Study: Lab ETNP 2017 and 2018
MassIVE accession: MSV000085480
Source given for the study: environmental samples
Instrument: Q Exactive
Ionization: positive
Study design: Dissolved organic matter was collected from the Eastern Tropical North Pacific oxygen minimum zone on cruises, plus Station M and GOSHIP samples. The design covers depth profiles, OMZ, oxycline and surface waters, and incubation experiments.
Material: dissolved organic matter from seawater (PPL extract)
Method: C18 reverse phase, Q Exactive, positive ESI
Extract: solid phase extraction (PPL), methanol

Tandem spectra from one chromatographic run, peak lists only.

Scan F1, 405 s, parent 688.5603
++++ >50%:
688.5600
+++ 20-50%:
431.3609 / 489.3661
+ <5%:
280.1891

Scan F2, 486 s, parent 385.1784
++++ >50%:
385.1780
+++ 20-50%:
90.9765
++ 5-20%:
114.0917 / 236.9068
+ <5%:
89.8907
